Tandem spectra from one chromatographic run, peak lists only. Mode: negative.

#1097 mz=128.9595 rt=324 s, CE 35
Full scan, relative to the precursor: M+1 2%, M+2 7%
strong (>30%): 57.0646 59.1226 85.1872

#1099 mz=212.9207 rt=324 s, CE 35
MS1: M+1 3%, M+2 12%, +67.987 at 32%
strong (>30%): 128.9930

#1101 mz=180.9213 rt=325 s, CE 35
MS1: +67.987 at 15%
strong (>30%): 96.9364
weak (<5%): 113.0257

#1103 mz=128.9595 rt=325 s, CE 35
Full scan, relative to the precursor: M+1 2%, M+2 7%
strong (>30%): 57.0790 85.0513 101.0171

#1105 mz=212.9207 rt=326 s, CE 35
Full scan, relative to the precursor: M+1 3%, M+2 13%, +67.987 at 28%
strong (>30%): 129.0042

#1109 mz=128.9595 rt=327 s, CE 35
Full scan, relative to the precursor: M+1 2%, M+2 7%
strong (>30%): 85.0283 100.9723

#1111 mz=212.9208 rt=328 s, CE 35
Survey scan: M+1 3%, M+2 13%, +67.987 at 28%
strong (>30%): 128.9219

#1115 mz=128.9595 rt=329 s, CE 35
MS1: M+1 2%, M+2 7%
strong (>30%): 85.0949

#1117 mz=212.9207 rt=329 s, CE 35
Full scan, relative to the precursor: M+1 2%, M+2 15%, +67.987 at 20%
strong (>30%): 128.9746

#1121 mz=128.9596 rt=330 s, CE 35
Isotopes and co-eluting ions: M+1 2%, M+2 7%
strong (>30%): 85.0607 100.9328
medium (5-30%): 84.4309

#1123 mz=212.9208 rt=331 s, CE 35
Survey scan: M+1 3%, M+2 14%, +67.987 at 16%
strong (>30%): 128.9687

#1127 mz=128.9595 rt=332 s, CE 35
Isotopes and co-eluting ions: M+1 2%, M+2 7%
strong (>30%): 71.9748 101.0714

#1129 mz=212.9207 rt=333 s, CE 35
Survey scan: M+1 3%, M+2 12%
strong (>30%): 128.9204

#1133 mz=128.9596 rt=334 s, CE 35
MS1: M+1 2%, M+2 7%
strong (>30%): 85.3655

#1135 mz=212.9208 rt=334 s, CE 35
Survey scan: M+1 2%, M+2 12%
strong (>30%): 128.9788

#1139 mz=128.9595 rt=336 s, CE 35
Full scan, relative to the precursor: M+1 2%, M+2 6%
strong (>30%): 85.0474

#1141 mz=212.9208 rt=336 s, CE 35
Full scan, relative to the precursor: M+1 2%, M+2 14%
strong (>30%): 128.9241

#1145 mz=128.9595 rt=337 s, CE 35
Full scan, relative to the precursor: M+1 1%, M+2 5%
strong (>30%): 57.1728 72.9886 85.0722 101.0255

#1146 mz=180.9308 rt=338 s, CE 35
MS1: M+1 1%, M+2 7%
strong (>30%): 96.9636

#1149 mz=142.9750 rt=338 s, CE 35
strong (>30%): 97.0273

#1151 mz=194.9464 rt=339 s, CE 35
strong (>30%): 176.9027
medium (5-30%): 96.9951

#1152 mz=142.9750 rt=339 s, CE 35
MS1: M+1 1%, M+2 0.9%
strong (>30%): 96.9622

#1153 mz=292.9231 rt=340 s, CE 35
strong (>30%): 194.9076

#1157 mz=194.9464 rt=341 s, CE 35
strong (>30%): 176.9025
medium (5-30%): 97.0822

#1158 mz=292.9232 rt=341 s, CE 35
strong (>30%): 194.8817

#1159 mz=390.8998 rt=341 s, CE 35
strong (>30%): 292.7944
weak (<5%): 194.9451

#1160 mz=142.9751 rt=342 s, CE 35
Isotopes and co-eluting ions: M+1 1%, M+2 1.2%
strong (>30%): 96.9332

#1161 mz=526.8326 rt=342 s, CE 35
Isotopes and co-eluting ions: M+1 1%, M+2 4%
strong (>30%): 428.7504
medium (5-30%): 330.8994 428.1470

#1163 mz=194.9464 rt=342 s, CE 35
strong (>30%): 176.9140
medium (5-30%): 97.0673

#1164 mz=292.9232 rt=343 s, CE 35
strong (>30%): 194.9951
weak (<5%): 177.1679

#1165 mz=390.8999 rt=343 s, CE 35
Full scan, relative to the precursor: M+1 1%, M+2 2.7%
strong (>30%): 292.8024
weak (<5%): 195.0548

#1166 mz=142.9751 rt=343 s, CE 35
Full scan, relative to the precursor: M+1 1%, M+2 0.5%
strong (>30%): 96.9530

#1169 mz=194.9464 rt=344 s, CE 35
strong (>30%): 176.8977
medium (5-30%): 96.9853

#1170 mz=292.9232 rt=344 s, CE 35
strong (>30%): 194.8967

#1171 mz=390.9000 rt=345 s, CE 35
strong (>30%): 292.7217
weak (<5%): 195.0313

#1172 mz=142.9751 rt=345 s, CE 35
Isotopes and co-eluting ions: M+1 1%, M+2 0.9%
strong (>30%): 96.9415

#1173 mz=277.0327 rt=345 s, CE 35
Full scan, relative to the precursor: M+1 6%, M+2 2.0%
strong (>30%): 96.9315
weak (<5%): 79.0458

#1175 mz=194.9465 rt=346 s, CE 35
strong (>30%): 176.9436
medium (5-30%): 97.0067

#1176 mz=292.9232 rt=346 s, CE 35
strong (>30%): 194.9444

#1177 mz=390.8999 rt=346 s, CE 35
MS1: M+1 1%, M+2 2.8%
strong (>30%): 292.7809
weak (<5%): 195.0086

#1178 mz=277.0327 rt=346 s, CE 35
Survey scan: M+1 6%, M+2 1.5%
strong (>30%): 97.0387
weak (<5%): 79.0022

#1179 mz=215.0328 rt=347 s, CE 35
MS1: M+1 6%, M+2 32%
strong (>30%): 78.9405 179.0231
medium (5-30%): 96.9892
weak (<5%): 117.1585 140.8784 154.0741

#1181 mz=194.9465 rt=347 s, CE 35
strong (>30%): 176.9444
medium (5-30%): 97.0827

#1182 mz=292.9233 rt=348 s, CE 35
strong (>30%): 194.9365

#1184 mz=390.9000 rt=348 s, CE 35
strong (>30%): 292.8098
weak (<5%): 194.9917

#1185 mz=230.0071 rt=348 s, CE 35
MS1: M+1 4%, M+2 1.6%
strong (>30%): 132.0256

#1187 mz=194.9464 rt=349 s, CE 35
strong (>30%): 176.8889
medium (5-30%): 97.0482

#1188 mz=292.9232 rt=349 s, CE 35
strong (>30%): 194.9270

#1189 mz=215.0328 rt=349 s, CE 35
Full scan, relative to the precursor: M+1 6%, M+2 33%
strong (>30%): 78.8879 179.0314
weak (<5%): 71.0937 140.0284 153.9201 161.1683 177.1035

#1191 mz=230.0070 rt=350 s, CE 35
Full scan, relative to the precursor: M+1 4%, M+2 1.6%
strong (>30%): 131.9972

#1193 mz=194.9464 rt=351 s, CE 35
strong (>30%): 176.9091
medium (5-30%): 97.0399

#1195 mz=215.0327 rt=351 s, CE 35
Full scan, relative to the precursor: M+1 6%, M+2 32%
strong (>30%): 78.9781 179.0116
medium (5-30%): 161.0874
weak (<5%): 131.1509 139.9803 141.0470 177.2275 197.2235

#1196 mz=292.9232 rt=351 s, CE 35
strong (>30%): 194.9480

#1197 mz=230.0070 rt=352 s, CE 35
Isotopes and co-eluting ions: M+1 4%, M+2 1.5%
strong (>30%): 132.0220

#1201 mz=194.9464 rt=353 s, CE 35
strong (>30%): 176.9115
medium (5-30%): 97.0972

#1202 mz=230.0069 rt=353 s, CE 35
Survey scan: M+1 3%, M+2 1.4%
strong (>30%): 132.0263

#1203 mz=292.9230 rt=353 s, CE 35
strong (>30%): 194.8879

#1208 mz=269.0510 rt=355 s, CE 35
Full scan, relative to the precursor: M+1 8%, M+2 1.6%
strong (>30%): 88.9509
medium (5-30%): 171.0370

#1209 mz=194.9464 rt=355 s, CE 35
strong (>30%): 176.9937
medium (5-30%): 96.9679 129.0155 159.0729

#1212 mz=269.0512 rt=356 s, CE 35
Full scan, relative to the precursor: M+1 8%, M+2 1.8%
strong (>30%): 88.9699

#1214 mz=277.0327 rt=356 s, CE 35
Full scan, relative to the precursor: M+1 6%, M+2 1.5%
strong (>30%): 96.9504
weak (<5%): 79.0291

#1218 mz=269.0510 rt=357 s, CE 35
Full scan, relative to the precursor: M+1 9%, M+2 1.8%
strong (>30%): 89.0010

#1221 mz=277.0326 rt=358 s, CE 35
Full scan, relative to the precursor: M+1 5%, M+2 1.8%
strong (>30%): 96.9456
weak (<5%): 79.0014

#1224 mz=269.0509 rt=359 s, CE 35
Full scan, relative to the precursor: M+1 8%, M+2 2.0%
strong (>30%): 88.9930

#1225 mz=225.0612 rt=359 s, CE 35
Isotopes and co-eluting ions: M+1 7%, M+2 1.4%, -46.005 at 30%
strong (>30%): 178.9651

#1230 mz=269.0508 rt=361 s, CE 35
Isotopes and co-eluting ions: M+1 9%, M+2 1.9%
strong (>30%): 88.9822

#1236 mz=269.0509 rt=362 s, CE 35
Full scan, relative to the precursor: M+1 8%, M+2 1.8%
strong (>30%): 88.9957

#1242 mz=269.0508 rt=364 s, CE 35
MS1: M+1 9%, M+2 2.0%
strong (>30%): 88.9712

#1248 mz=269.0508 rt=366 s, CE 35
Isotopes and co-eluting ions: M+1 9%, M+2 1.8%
strong (>30%): 88.9484

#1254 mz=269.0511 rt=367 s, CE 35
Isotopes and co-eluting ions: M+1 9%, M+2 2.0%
strong (>30%): 88.9977

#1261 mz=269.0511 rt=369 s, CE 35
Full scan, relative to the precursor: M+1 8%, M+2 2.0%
strong (>30%): 88.9393

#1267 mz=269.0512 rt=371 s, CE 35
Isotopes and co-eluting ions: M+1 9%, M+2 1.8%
strong (>30%): 89.0081

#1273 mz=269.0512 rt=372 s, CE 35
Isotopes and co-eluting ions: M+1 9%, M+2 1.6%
strong (>30%): 88.9769

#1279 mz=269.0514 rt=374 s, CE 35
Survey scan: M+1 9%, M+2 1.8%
strong (>30%): 88.9678

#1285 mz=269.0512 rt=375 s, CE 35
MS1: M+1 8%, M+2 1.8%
strong (>30%): 88.9568

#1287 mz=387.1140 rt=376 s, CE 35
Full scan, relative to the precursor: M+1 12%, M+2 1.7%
strong (>30%): 341.0437
medium (5-30%): 322.8876
weak (<5%): 161.1561 179.1024 263.1106

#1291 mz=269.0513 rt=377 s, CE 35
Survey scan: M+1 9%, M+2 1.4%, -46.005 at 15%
strong (>30%): 88.9804

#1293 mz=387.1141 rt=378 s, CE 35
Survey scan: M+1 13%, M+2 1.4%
strong (>30%): 340.9543
medium (5-30%): 322.8276

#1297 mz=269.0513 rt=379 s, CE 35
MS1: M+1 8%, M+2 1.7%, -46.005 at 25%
strong (>30%): 89.0061

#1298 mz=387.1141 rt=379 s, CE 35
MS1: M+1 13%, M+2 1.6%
strong (>30%): 341.0696
weak (<5%): 322.9000

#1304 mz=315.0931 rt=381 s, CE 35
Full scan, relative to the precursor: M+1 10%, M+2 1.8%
strong (>30%): 135.0054

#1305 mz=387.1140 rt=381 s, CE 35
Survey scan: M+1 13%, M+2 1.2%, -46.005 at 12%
strong (>30%): 341.0309

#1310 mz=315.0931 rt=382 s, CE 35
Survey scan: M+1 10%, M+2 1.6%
strong (>30%): 135.0334

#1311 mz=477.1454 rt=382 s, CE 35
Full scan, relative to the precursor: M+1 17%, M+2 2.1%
strong (>30%): 135.1019

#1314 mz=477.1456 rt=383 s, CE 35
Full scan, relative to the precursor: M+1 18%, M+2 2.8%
strong (>30%): 134.9980

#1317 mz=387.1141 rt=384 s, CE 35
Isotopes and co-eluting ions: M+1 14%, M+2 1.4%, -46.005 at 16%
strong (>30%): 341.0507

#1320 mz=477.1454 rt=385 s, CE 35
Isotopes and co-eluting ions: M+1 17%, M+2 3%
strong (>30%): 135.0956

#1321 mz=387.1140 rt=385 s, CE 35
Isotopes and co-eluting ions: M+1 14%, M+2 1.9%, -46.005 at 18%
strong (>30%): 341.0224

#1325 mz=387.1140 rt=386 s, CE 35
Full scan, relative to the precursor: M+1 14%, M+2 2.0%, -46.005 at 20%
strong (>30%): 341.0974

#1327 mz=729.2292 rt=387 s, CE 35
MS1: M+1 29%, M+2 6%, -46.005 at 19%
strong (>30%): 670.9244 683.0944

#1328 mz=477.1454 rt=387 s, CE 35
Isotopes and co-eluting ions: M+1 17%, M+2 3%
strong (>30%): 135.0753

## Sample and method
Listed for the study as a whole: Jatropha curcas, blank sample
Acquired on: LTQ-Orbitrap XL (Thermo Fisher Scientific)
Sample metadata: dev stage: stage 3; isolate: KDRI2022_SE15_JC0003; tissue: fruit; organism: Jatropha curcas
Project: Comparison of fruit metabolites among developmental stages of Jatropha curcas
